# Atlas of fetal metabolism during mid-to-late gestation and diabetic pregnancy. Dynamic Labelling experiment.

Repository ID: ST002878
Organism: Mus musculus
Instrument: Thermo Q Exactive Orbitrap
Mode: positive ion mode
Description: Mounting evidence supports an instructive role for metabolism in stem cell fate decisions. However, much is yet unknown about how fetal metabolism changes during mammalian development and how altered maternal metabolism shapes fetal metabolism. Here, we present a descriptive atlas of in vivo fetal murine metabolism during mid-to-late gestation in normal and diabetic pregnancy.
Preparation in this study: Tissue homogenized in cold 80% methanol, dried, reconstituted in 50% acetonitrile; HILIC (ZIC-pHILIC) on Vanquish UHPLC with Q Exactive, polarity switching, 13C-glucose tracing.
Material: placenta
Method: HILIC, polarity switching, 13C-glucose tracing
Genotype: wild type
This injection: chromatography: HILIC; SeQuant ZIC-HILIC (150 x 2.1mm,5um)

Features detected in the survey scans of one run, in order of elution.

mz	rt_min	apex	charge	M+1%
131.118	11.51	2.1e4	-	-
567.960	11.51	1.8e4	-	-
240.153	11.51	1.7e4	-	-
221.158	11.51	1.4e4	-	-
319.160	11.51	1.4e4	-	-
235.136	11.51	1.2e4	-	-
355.133	11.51	9.9e3	-	-
216.122	11.51	9.0e3	-	-
272.019	11.51	8.5e3	-	-
273.141	11.51	8.5e3	-	-
168.946	11.51	8.4e3	-	-
238.166	11.51	6.5e3	-	-
378.901	11.51	5.8e3	-	-
364.865	11.51	5.3e3	-	-
180.101	11.51	5.3e3	-	-
136.075	11.51	5.3e3	-	-
212.114	11.51	4.7e3	-	-
172.169	11.51	4.3e3	-	-
276.920	11.51	4.3e3	-	-
157.122	11.51	4.2e3	-	-
201.123	11.51	4.1e3	-	-
188.128	11.51	4.0e3	-	-
101.071	11.51	4.0e3	-	-
250.037	11.57	1.6e4	-	-
186.912	11.57	1.2e4	-	-
274.943	11.57	9.5e3	-	-
352.920	11.57	8.4e3	-	-
261.191	11.57	6.5e3	-	-
174.001	11.57	5.9e3	-	-
105.070	11.57	3.5e3	-	-
193.094	11.62	5.2e4	1	8
72.081	11.62	2.8e4	-	-
405.008	11.62	2.3e4	-	-
341.002	11.62	1.8e4	-	-
405.198	11.62	1.7e4	-	-
304.898	11.62	1.6e4	-	-
396.915	11.62	1.6e4	-	-
261.120	11.62	1.4e4	-	-
209.068	11.62	1.3e4	-	-
374.902	11.62	1.2e4	-	-
